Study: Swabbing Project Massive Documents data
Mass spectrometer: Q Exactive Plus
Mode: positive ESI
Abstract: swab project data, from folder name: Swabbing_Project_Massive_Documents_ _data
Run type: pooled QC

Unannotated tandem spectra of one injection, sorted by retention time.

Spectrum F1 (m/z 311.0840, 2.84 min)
1. 69.0342|898
2. 69.0705|467
3. 71.0498|605
4. 81.0704|657
5. 93.0703|647
6. 95.0862|769
7. 97.0651|478
8. 99.0447|896
9. 107.0857|696
10. 109.0651|629
11. 119.0857|556
12. 123.0806|943
13. 125.0964|999
14. 135.0806|446
15. 149.0962|555
16. 189.1275|582
17. 247.0267|813
18. 275.2009|821

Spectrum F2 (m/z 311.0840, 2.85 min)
1. 69.0341|989
2. 81.0706|663
3. 93.0704|882
4. 95.0860|649
5. 99.0446|929
6. 107.0858|957
7. 109.0651|640
8. 119.0858|605
9. 123.0805|974
10. 125.0602|563
11. 125.0963|851
12. 135.0806|584
13. 149.0965|682
14. 155.1071|532
15. 189.1273|627
16. 209.1178|564
17. 247.0255|990
18. 275.2007|999

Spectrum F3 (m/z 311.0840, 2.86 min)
1. 69.0341|436
2. 81.0706|999
3. 93.0703|600
4. 95.0858|605
5. 97.0651|436
6. 99.0445|657
7. 105.0702|594
8. 107.0859|695
9. 109.0651|524
10. 111.0805|500
11. 119.0858|545
12. 123.0807|555
13. 125.0963|633
14. 149.0960|515
15. 189.1279|430
16. 247.0263|585
17. 275.2007|687
18. 293.1370|453

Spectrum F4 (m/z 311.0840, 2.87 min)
1. 71.0498|621
2. 81.0705|805
3. 93.0704|835
4. 95.0860|980
5. 99.0444|878
6. 99.0808|509
7. 105.0702|519
8. 107.0858|790
9. 109.0650|589
10. 109.1014|628
11. 123.0805|791
12. 125.0596|545
13. 125.0964|999
14. 189.1275|451
15. 247.0270|864
16. 275.1998|839
17. 293.1366|594
18. 293.1743|585

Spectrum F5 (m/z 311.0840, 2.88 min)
1. 69.0341|592
2. 71.0499|567
3. 81.0704|718
4. 93.0703|753
5. 95.0495|522
6. 95.0863|999
7. 99.0443|760
8. 107.0859|796
9. 109.0651|783
10. 119.0857|588
11. 121.1015|540
12. 123.0805|691
13. 125.0598|528
14. 125.0961|998
15. 149.0961|592
16. 275.2009|525
17. 293.1395|835
18. 293.2100|570

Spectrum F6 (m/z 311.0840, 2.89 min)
1. 69.0341|513
2. 69.0703|476
3. 71.0498|571
4. 81.0704|999
5. 93.0704|557
6. 95.0496|556
7. 95.0860|687
8. 99.0444|670
9. 105.0702|653
10. 107.0860|784
11. 109.1016|501
12. 119.0857|637
13. 121.1015|504
14. 125.0965|912
15. 149.0963|473
16. 293.1361|711
17. 293.1752|494
18. 293.2116|538

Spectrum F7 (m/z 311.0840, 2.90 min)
1. 69.0341|729
2. 71.0498|847
3. 81.0704|801
4. 91.0547|545
5. 93.0703|910
6. 95.0859|801
7. 97.0653|681
8. 105.0701|626
9. 107.0859|901
10. 109.1014|610
11. 119.0859|749
12. 121.1011|586
13. 123.0806|716
14. 125.0963|999
15. 135.0808|672
16. 209.1181|713
17. 275.1630|592
18. 293.1360|927

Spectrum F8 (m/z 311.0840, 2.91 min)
1. 69.0341|766
2. 71.0497|521
3. 81.0705|717
4. 83.0496|508
5. 93.0704|820
6. 95.0496|833
7. 95.0859|782
8. 97.0651|526
9. 99.0444|926
10. 105.0702|599
11. 107.0856|893
12. 109.0651|670
13. 109.1015|649
14. 119.0859|586
15. 123.0805|710
16. 125.0598|564
17. 125.0963|999
18. 135.0803|532

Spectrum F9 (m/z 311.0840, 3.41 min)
1. 69.0341|553
2. 81.0704|580
3. 93.0702|671
4. 95.0859|623
5. 99.0445|760
6. 105.0703|589
7. 107.0860|636
8. 109.0652|528
9. 119.0857|484
10. 121.0286|544
11. 123.0807|490
12. 125.0965|631
13. 211.0758|564
14. 219.0802|644
15. 237.0914|999
16. 251.1063|472
17. 279.1001|637
18. 283.0922|495

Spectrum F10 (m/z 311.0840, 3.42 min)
1. 69.0341|533
2. 71.0500|517
3. 81.0704|666
4. 93.0703|544
5. 95.0860|548
6. 99.0444|496
7. 105.0703|492
8. 107.0857|546
9. 109.0653|549
10. 109.1013|518
11. 121.0287|999
12. 123.0807|605
13. 125.0962|644
14. 219.0800|530
15. 237.0913|575
16. 279.1010|975
17. 281.0800|573
18. 293.1746|497

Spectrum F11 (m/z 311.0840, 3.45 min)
1. 71.0497|404
2. 72.0814|423
3. 81.0704|711
4. 93.0703|447
5. 95.0494|538
6. 95.0861|617
7. 99.0444|547
8. 105.0702|447
9. 107.0857|494
10. 109.0654|493
11. 119.0858|484
12. 121.0285|999
13. 123.0806|536
14. 125.0963|505
15. 153.1024|505
16. 166.1227|882
17. 208.1693|944
18. 267.2177|957

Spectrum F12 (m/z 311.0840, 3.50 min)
1. 67.0549|492
2. 69.0340|528
3. 81.0704|754
4. 93.0704|783
5. 95.0496|511
6. 95.0858|754
7. 99.0443|697
8. 105.0703|530
9. 107.0495|533
10. 107.0857|725
11. 109.0653|554
12. 121.0285|891
13. 123.0808|504
14. 125.0600|999
15. 125.0966|980
16. 209.1170|597
17. 275.1633|484
18. 293.1741|768

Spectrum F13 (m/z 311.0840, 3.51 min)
1. 69.0342|537
2. 81.0705|581
3. 93.0703|847
4. 95.0494|549
5. 95.0861|718
6. 97.0654|549
7. 99.0445|560
8. 107.0859|999
9. 109.0651|533
10. 109.1015|423
11. 121.0283|685
12. 123.0806|613
13. 125.0600|863
14. 125.0962|874
15. 163.1116|411
16. 209.1172|977
17. 275.1645|439
18. 293.1747|810

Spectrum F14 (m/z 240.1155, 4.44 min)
1. 53.0394|32
2. 59.0499|143
3. 60.0532|49
4. 95.0494|52
5. 96.0530|41
6. 105.0338|927
7. 106.0372|999
8. 163.0753|302
9. 164.0788|935

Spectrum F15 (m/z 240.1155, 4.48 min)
1. 53.0393|38
2. 59.0498|270
3. 60.0532|89
4. 83.0497|32
5. 85.9614|31
6. 95.0497|76
7. 96.0528|42
8. 105.0338|967
9. 106.0371|999
10. 121.1011|43
11. 163.0754|314
12. 164.0789|979
13. 208.0597|71
14. 222.1187|42

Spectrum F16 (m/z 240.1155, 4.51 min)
1. 57.0341|34
2. 59.0499|897
3. 60.0532|284
4. 93.0703|40
5. 95.0496|55
6. 96.0527|39
7. 105.0338|865
8. 106.0371|943
9. 117.0910|38
10. 163.0754|312
11. 164.0787|999

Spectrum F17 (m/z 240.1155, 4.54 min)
1. 57.0342|34
2. 59.0499|999
3. 60.0532|287
4. 95.0495|61
5. 105.0339|778
6. 106.0372|925
7. 117.0914|33
8. 118.0944|32
9. 163.0754|308
10. 164.0788|965
11. 222.1484|39

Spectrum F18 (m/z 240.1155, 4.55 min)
1. 57.0343|31
2. 59.0499|844
3. 60.0532|269
4. 95.0495|78
5. 96.0529|33
6. 105.0339|825
7. 106.0372|885
8. 117.0909|32
9. 163.0754|306
10. 164.0788|999
11. 222.1490|33

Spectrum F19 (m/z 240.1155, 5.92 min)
1. 56.9655|105
2. 67.0548|60
3. 82.0738|83
4. 95.0496|94
5. 105.0338|999
6. 106.0372|334
7. 164.0791|124
8. 197.0119|69
9. 201.0050|76
10. 208.0587|106

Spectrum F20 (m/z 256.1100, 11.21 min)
1. 81.0453|414
2. 110.0714|617
3. 126.0671|341
4. 149.0817|585
5. 151.9979|343
6. 195.2017|382
7. 214.1093|999
8. 215.1024|832
9. 216.1123|645
10. 229.1195|499
11. 239.1052|357

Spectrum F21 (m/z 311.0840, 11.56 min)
1. 68.9258|694
2. 85.0762|927
3. 110.0713|999
4. 154.0894|757
5. 202.1098|971
6. 268.1310|921
